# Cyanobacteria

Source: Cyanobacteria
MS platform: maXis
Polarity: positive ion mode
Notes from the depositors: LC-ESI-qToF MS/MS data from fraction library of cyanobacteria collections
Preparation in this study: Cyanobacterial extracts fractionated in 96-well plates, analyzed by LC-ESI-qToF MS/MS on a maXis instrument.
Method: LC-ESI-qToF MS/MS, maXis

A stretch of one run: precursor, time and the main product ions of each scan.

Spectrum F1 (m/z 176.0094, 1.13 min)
116.005 100
106.999 70
146.007 61
137.001 56
97.994 34
138.001 15
158.122 15
156.961 15
101.002 13
108.995 12
107.997 9
98.991 9
129.989 9
147.996 8
106.929 8
143.980 8
106.908 7
117.002 7
147.004 7
150.002 7
138.992 7
125.010 7
133.970 7
138.945 7
132.083 6
120.000 6
124.994 6
126.004 6
158.002 6
174.128 6
116.929 5

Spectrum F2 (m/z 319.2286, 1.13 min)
162.973 100
240.987 70
180.983 49
319.225 16
258.995 14
293.115 11
237.129 10
163.973 9
107.998 9
204.002 9
176.003 9
141.020 9
257.881 9
198.996 8
242.917 8
202.014 8
164.971 7
242.988 7
182.978 7
156.888 7
241.987 7
247.138 7
317.180 7
267.123 7
217.940 7
162.051 6
166.998 6
222.011 6
260.990 6
190.965 5

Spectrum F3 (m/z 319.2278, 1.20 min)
162.973 100
240.988 68
180.985 36
198.995 14
181.988 12
261.010 9
241.934 8
276.917 8
163.969 8
246.922 7
258.991 7
222.955 7
204.003 7
164.969 7
282.132 7
317.134 7
227.060 7
182.973 7
142.128 6
261.106 6
204.028 6
222.014 6
317.289 6
198.974 6
241.993 6
242.979 6
278.191 6
116.978 6
282.011 6
102.945 5
317.203 5

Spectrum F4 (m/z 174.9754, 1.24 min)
116.005 100
146.007 48
106.999 47
137.000 32
97.994 30
156.961 23
174.973 14
125.010 13
118.001 6
110.991 6
106.972 6
117.004 6
150.994 6
107.995 5
100.074 5
137.997 5
132.004 5
157.960 5
96.996 5
115.979 5
128.920 5
158.015 5
158.961 5
158.980 5
123.948 4
158.116 4
126.966 4
138.953 4
153.009 4
116.965 4
150.955 4
93.067 4
119.006 4
124.003 4

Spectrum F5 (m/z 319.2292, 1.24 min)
162.973 100
240.987 67
180.982 28
226.967 11
164.968 10
258.991 10
244.934 9
261.921 9
255.925 9
198.205 9
212.901 9
231.127 9
242.982 9
228.917 8
109.063 8
263.185 8
122.913 7
152.989 7
238.962 7
163.975 7
241.987 7
203.997 7
229.022 7
181.983 6
303.239 6

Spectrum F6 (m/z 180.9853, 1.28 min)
101.003 100
144.990 21
162.975 21
102.001 18
141.959 18
159.968 16
102.998 13
159.004 13
97.968 12
140.011 12
123.992 8
141.007 8
112.955 8
151.947 8
105.980 7
107.961 7
134.955 7
138.978 7
150.955 7
132.908 6
160.910 6
123.966 5
114.989 5
122.981 5
146.998 5
125.975 5
139.965 5
164.980 5
167.951 5
136.951 4

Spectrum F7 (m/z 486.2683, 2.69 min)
486.262 100
468.255 28
182.118 21
154.120 19
469.255 17
184.043 16
436.276 11
140.104 11
265.139 10
425.276 10
410.898 10
151.091 10
438.296 10
294.876 9
424.152 9
119.034 9
155.124 9
285.216 8
251.131 8
329.248 8
419.826 8
172.082 8
282.914 8
172.134 8
251.929 8
100.110 8
422.359 8
294.131 7
467.233 7
212.051 7
286.225 7
355.242 7
215.096 7
388.198 7
419.263 7
432.294 7

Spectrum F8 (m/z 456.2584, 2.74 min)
456.252 100
295.144 35
239.157 32
438.240 21
439.228 19
267.150 19
296.146 18
285.158 16
100.112 16
168.049 15
399.437 12
196.107 12
208.111 11
240.163 11
314.142 11
186.099 10
181.071 10
251.156 10
440.811 10
232.102 10
241.102 10
274.073 10
156.084 9
142.064 9
268.158 9
358.826 9
454.236 9
297.153 9
353.197 9
439.164 9
186.057 9
197.083 9
198.133 9
98.095 9
251.128 9
141.048 9

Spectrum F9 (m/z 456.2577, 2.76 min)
295.147 100
267.150 50
198.131 49
239.157 49
285.162 35
197.115 31
438.242 27
200.128 21
268.157 21
196.104 20
439.248 16
186.095 14
240.160 13
251.159 13
296.147 12
168.043 11
350.006 11
99.104 10
269.186 10
177.105 10
269.147 10
444.857 10
453.262 10
182.085 10
398.300 10
255.130 10
102.052 10
379.024 9
232.092 9
198.106 9
263.941 9
313.157 9
143.069 9
152.108 9
209.111 9
329.163 9

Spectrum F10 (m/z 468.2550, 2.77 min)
454.234 100
166.031 46
154.122 40
424.279 40
422.264 38
100.109 28
182.117 25
265.138 22
184.042 21
293.128 20
227.084 20
283.147 19
239.083 18
267.153 17
211.089 17
144.102 16
295.147 16
223.089 14
142.033 13
313.154 13
373.179 13
452.256 13
281.188 12
214.092 12
239.157 11
283.207 11
329.154 11
274.073 11
455.239 11
382.893 10
202.055 10
225.162 9
313.208 9
140.053 9
426.242 9
205.084 8

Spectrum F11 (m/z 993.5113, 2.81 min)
508.244 100
509.246 44
993.503 13
462.255 10
382.154 8
397.114 7
511.249 7
187.025 6
510.240 6
180.103 5
765.196 5
512.262 5
905.950 5
264.038 5
374.108 5
771.640 5
463.251 5
714.276 5
912.083 5
952.953 5
162.091 5
549.266 5
669.830 5
381.147 4
827.197 4
191.061 4
337.150 4
460.853 4
351.143 4
642.792 4
303.122 4
383.162 4
597.119 4
855.582 4
920.197 4
781.891 4

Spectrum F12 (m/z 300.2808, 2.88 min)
300.278 100
239.015 8
264.119 7
182.098 7
233.153 7
199.974 7
201.073 7
143.999 7
145.105 7
197.974 7
214.948 7
219.061 6
225.127 6
235.162 6
260.120 6
264.229 6
209.149 6
232.075 6
275.020 6
212.945 6
220.942 6
258.260 6
180.983 6
124.070 5
169.090 5
257.249 5
141.147 5
207.107 5
223.096 5
203.179 5
209.048 5

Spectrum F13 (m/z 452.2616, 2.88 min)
295.146 100
239.157 86
267.150 60
198.131 38
438.243 29
285.161 17
196.103 17
144.102 14
168.048 14
140.053 13
197.110 10
251.160 10
186.093 9
152.107 9
166.031 8
313.158 7
439.228 7
265.136 7
158.063 6
213.101 6
184.043 6
311.140 6
126.090 6
100.112 5
331.171 5
112.074 5
330.134 5
146.117 5
428.257 5
204.070 5
329.152 5
214.090 4
181.076 4
208.116 4
449.218 4
395.198 3

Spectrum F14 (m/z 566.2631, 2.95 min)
566.257 100
454.290 43
327.189 20
470.268 14
140.107 12
455.293 9
328.194 7
158.115 7
100.112 7
548.248 6
152.071 5
438.278 5
488.266 5
146.115 4
486.261 4
239.158 4
157.095 4
240.119 4
197.124 4
436.276 4
471.275 4
267.158 4
564.247 4
456.304 3
295.146 3
549.236 3
486.802 3
296.128 3
298.181 3
111.079 3
492.253 3
215.184 3
206.129 3
500.577 3
141.107 3
279.174 3

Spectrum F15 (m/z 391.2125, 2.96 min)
149.026 100
389.209 89
187.089 69
157.125 68
217.121 67
331.147 66
170.081 59
373.196 57
135.080 56
265.077 56
153.065 55
291.291 55
232.931 53
320.189 53
332.133 53
173.134 52
329.176 52
331.930 50
291.162 49
165.095 48
299.162 48
332.848 47
389.254 47
307.180 46
258.118 45
357.192 45
178.084 44
287.172 44
299.198 44
331.068 44
359.166 44
255.137 43
305.176 43
345.423 43
234.120 42
279.154 42

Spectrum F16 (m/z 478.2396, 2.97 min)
478.234 100
351.136 15
308.091 12
475.306 8
239.104 8
334.178 7
371.890 7
200.121 6
390.105 6
166.092 6
139.135 6
269.140 6
444.081 6
186.016 6
352.140 6
370.203 6
409.206 6
236.165 6
166.075 5
382.862 5
434.880 5
435.184 5
277.143 5
333.207 5
412.469 5
307.001 5
433.172 5
441.300 5
176.153 5
236.945 5
265.145 5
301.129 5
255.954 5
396.229 5
470.137 5
178.079 5

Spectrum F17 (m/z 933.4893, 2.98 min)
478.233 100
479.238 41
351.133 23
480.232 16
481.233 5
470.260 4
296.155 4
267.152 4
477.241 3
191.135 3
481.285 3
165.036 3
471.250 3
191.069 3
930.452 3
189.022 3
456.251 3
376.147 3
519.259 3
381.854 2
477.161 2
350.871 2
525.049 2
479.143 2
792.770 2
315.025 2
337.084 2
363.183 2
726.455 2
468.248 2
603.307 2
387.111 2
444.286 2
476.276 2
580.664 2
480.119 2

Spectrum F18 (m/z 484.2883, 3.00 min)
484.283 100
309.161 34
212.142 19
466.277 17
467.265 14
281.167 14
253.173 13
468.263 12
146.118 12
351.691 8
441.232 8
121.069 7
412.288 7
466.038 7
213.156 7
299.183 7
156.044 7
200.053 7
215.032 7
288.138 7
439.287 7
395.101 6
407.171 6
442.246 6
90.925 6
270.847 6
166.030 6
186.105 6
196.081 6
254.171 6
211.134 6
377.233 6
180.959 6
216.111 6
327.171 6
403.189 6

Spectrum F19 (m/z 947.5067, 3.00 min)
478.235 100
492.249 94
479.240 32
493.252 18
494.252 13
351.132 10
480.226 10
365.152 7
473.262 6
495.245 6
269.075 5
352.135 5
415.199 4
166.084 4
477.296 4
369.162 4
466.330 4
490.236 4
206.131 4
353.130 4
477.241 4
579.360 4
855.664 4
491.230 4
308.089 4
480.149 4
261.155 4
478.146 3
484.270 3
296.145 3
378.056 3
544.838 3
786.406 3
322.101 3
464.810 3
752.946 3

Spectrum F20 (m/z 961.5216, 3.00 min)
492.250 100
493.253 33
494.250 11
365.149 7
490.229 6
495.253 4

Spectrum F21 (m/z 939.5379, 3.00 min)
470.268 100
295.146 47
452.259 31
471.269 27
267.151 23
472.267 19
453.244 13
239.155 5
285.166 5
251.166 4
454.253 4
425.245 3
298.147 3
313.158 3
343.164 3
452.314 3
473.180 3
428.231 3
478.234 3
435.220 3
100.114 3
468.250 3
296.149 3
229.128 3
409.234 2
186.071 2
455.251 2
782.944 2
204.071 2
286.163 2
262.127 2
436.235 2
727.948 2
305.204 2
407.210 2
411.193 2

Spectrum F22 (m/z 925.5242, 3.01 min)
470.268 100
922.008 95
456.249 61
923.008 39
295.145 34
457.254 27
471.268 24
267.152 18
492.251 13
251.166 13
924.024 11
472.266 11
452.253 10
268.157 9
458.253 8
429.155 8
470.703 7
428.232 7
438.221 7
519.005 7
288.929 7
351.136 7
343.169 6
355.197 6
201.085 6
239.158 6
511.128 6
653.015 6
789.987 6
374.193 6
473.295 6
478.242 6
441.171 6
253.106 5
454.305 5
503.315 5

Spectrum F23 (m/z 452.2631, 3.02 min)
295.147 100
239.158 67
198.131 65
267.152 65
438.242 28
285.160 19
313.154 17
186.092 16
331.164 12
144.102 10
197.110 10
140.054 9
329.151 9
196.098 8
146.116 7
213.103 6
208.112 6
152.108 6
181.079 6
214.088 6
204.066 5
428.253 5
251.159 5
168.047 5
108.081 4
347.212 4
357.146 4
413.266 4
156.140 4
449.214 4
184.078 4
243.167 4
51.975 4
212.167 4
233.116 4
138.039 4

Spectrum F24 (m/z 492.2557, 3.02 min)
365.152 100
180.096 82
323.112 81
322.113 80
202.048 60
489.301 45
177.092 38
489.224 37
378.203 35
185.114 34
371.134 34
367.188 34
414.272 34
473.500 34
331.991 33
153.070 32
165.062 32
248.034 32
413.031 32
431.211 32
366.883 32
280.889 31
314.142 31
321.169 31
374.239 31
446.083 31
319.139 30
263.120 30
279.128 30
378.234 30
200.036 29
338.170 29
200.174 28
285.125 28
390.199 28
451.218 28

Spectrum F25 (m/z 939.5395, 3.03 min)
470.269 100
295.146 35
471.267 33
452.258 23
267.152 18
453.240 15
472.272 15
313.155 9
296.149 9
268.157 7
251.156 7
239.159 7
443.272 7
424.254 6
427.223 5
454.237 5
343.167 5
252.171 4
197.114 4
559.297 4
891.397 4
213.102 4
493.240 4
372.028 3
410.225 3
315.148 3
500.100 3
156.109 3
240.162 3
285.185 3
468.244 3
285.157 3
286.164 3
478.231 3
609.276 3
278.148 3

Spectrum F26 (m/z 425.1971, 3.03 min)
425.191 100
262.122 16
423.238 14
146.063 13
407.179 12
164.050 12
199.075 11
297.108 10
131.053 10
207.104 10
166.014 9
423.140 9
128.034 9
314.142 9
233.064 9
259.133 9
122.030 9
161.092 9
193.105 9
155.089 8
200.067 8
282.199 8
169.093 8
307.162 8
345.182 8
113.053 8
119.082 8
181.095 8
213.119 8
261.103 8
221.954 8
280.183 8
224.924 7
164.071 7
344.181 7
239.082 7

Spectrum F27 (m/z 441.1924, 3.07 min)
262.125 100
164.051 88
138.035 51
263.131 42
261.141 31
244.112 21
180.070 21
170.115 20
166.048 19
245.116 12
198.111 11
154.028 11
163.045 10
165.054 10
264.121 9
113.027 9
152.057 8
112.020 8
378.095 7
299.201 7
150.034 6
100.117 6
162.038 6
112.084 6
176.052 6
181.074 6
234.123 6
126.042 6
130.010 6
141.039 6
155.123 6
178.068 6
224.077 6
337.998 6
137.098 6
168.080 6

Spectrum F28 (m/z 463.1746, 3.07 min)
463.169 100
412.284 57
202.050 30
430.294 25
337.250 20
448.305 13
413.288 7
203.056 6
227.141 5
431.302 5
319.243 5
227.178 4
211.149 4
138.035 4
225.166 4
185.133 4
185.024 3
199.152 3
201.164 3
109.101 3
209.129 3
229.161 3
119.085 3
158.080 3
171.115 3
284.124 3
147.080 3
293.223 3
295.240 3
283.122 3
224.124 3
147.116 2
338.255 2
323.198 2
215.181 2
143.085 2

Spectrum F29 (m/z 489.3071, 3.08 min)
489.301 100
486.282 47
470.286 40
310.165 22
487.288 22
471.296 21
415.270 20
380.056 18
183.085 18
350.884 16
469.163 16
249.079 16
382.827 15
443.183 15
414.269 15
250.152 15
173.136 14
193.122 14
312.161 14
281.163 14
214.143 14
155.069 13
337.161 13
152.111 13
188.097 13
235.175 13
243.121 13
301.181 13
444.137 13
184.035 13
314.218 13
413.265 13
144.073 13
180.055 13
342.157 13
365.161 13

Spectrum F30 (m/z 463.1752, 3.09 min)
463.170 100
202.050 30
412.283 12
430.293 8
337.257 4
185.028 3
319.240 3
283.129 3
204.048 3
164.055 3
261.142 2
225.162 2
413.281 2
139.042 2
209.132 2
203.052 2
213.159 2
227.144 1
431.298 1
223.148 1
216.043 1
138.067 1
179.020 1
227.174 1
173.102 1
137.097 1
317.233 1
421.672 1
189.167 1
231.175 1
199.148 1
239.181 1
368.115 1
165.056 1
201.167 1
241.161 1

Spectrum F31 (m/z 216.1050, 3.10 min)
188.069 100
216.101 85
160.074 30
189.074 13
159.080 10
132.076 9
141.074 8
197.047 8
175.098 8
144.078 7
152.011 7
199.941 7
147.019 7
133.048 7
142.062 7
187.082 7
191.042 7
201.020 7
208.171 7
136.054 7
137.969 7
164.074 7
124.083 7
160.111 7
174.067 7
133.096 6
176.084 6
199.092 6
213.992 6
77.904 5

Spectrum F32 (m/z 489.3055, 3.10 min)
486.286 100
489.299 99
487.282 65
255.173 54
311.164 53
468.271 40
430.162 31
469.271 31
331.158 28
188.090 26
232.169 26
458.285 26
487.026 26
167.101 25
415.937 25
57.991 25
128.038 25
451.108 25
341.925 24
277.133 23
323.105 23
378.219 23
170.018 23
240.930 23
357.015 23
487.144 23
173.058 22
241.108 22
242.954 22
423.062 22
471.078 22
108.078 22
433.226 22
156.070 21
215.126 21
309.165 21

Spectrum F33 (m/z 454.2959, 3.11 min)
454.290 100
170.117 25
438.241 15
437.263 13
295.146 11
198.115 10
100.111 9
267.155 8
216.121 8
239.161 5
257.185 5
285.224 5
141.090 5
140.052 5
439.233 5
278.111 4
436.275 4
318.176 4
434.897 4
138.032 4
223.132 4
451.225 4
296.150 4
168.056 4
212.164 4
243.125 4
107.088 4
438.305 3
101.118 3
140.101 3
267.087 3
316.202 3
177.129 3
197.110 3
198.205 3
380.124 3

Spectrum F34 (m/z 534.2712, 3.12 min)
534.268 100
237.121 21
379.174 18
359.146 17
516.254 16
280.173 14
506.265 14
454.291 13
159.107 12
97.100 12
133.034 12
455.296 12
480.883 11
412.029 11
308.132 11
241.272 10
140.105 10
473.371 10
327.222 10
186.111 10
236.165 10
272.977 10
377.154 10
166.107 10
176.058 10
176.129 10
230.147 10
257.182 10
265.084 10
309.076 10
466.128 10
291.183 9
328.198 9
168.098 9
197.164 9
297.173 9

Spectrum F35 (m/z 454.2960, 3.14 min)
454.290 100
100.110 15
295.148 15
438.235 12
451.235 11
437.265 9
141.091 8
140.106 8
198.113 8
439.169 7
216.117 7
217.115 7
451.207 6
417.213 6
452.261 6
423.263 5
335.145 5
273.148 5
95.080 5
239.154 5
247.097 5
329.152 5
306.015 5
140.051 4
196.098 4
197.114 4
368.997 4
409.181 4
369.376 4
407.232 4
255.073 4
285.167 4
296.149 4
436.326 4
207.098 4
248.884 4

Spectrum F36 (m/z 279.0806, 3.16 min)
258.082 100
249.074 71
267.088 33
279.077 32
259.081 19
139.045 19
261.143 18
240.070 17
200.988 15
243.081 13
168.056 12
252.089 10
219.001 9
258.019 9
179.068 8
237.009 8
250.074 8
270.091 8
173.047 8
277.136 7
262.118 7
137.024 7
220.001 7
148.122 6
194.046 6
277.170 6
274.022 6
240.182 6
256.270 6
266.999 6
112.020 6
177.051 6
249.163 5
141.044 5
160.055 5
173.986 5

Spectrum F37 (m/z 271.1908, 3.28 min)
271.188 100
269.087 11
110.107 8
255.085 7
259.113 7
183.106 7
105.075 7
178.129 7
253.132 7
179.039 7
191.094 6
119.088 6
202.077 6
261.030 6
151.109 6
229.077 6
259.136 6
179.074 6
222.144 6
247.107 6
247.965 6
109.062 6
243.060 6
269.126 6
111.115 6
175.074 6
125.103 5
187.022 5
201.046 5
244.035 5
93.069 5
149.139 5
203.101 5
180.908 5
255.150 5
146.104 4

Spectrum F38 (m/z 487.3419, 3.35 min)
487.336 100
201.993 18
160.131 15
100.112 15
259.126 15
310.172 11
119.084 10
275.125 10
304.189 10
417.171 10
197.061 10
300.887 10
163.979 9
391.237 9
262.018 9
359.207 9
485.116 9
228.032 9
387.683 9
149.097 9
263.133 9
206.100 9
331.187 8
370.881 8
182.053 8
246.172 8
277.109 8
277.187 8
397.224 8
419.237 8
101.107 8
180.036 8
234.129 8
357.271 8
383.138 8
405.167 8

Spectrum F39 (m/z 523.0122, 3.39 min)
523.005 100
216.010 84
218.008 76
521.010 47
260.000 41
261.997 34
180.034 22
220.004 17
182.031 15
201.994 13
219.012 8
203.990 7
261.004 7
263.995 6
145.066 6
256.004 6
263.002 6
181.039 5
217.011 4
205.986 4
190.061 4
166.018 4
432.216 4
130.039 3
221.010 3
284.003 3
258.001 3
285.997 3
382.213 3
487.026 3
232.012 3
485.035 3
464.947 3
144.054 3
168.013 3
226.034 3

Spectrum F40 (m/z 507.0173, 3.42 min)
218.008 100
216.010 86
507.011 31
217.012 22
220.004 20
505.012 20
182.031 16
180.033 13
145.063 10
323.152 9
219.010 6
181.036 5
298.155 5
385.194 5
92.029 5
503.353 5
188.011 5
207.107 5
505.080 5
202.011 4
236.119 4
471.021 4
325.230 4
142.097 4
213.122 4
226.955 4
505.278 4
130.044 4
236.856 4
375.857 4
469.035 4
231.057 4
108.083 4
205.988 4
265.155 4
473.039 4
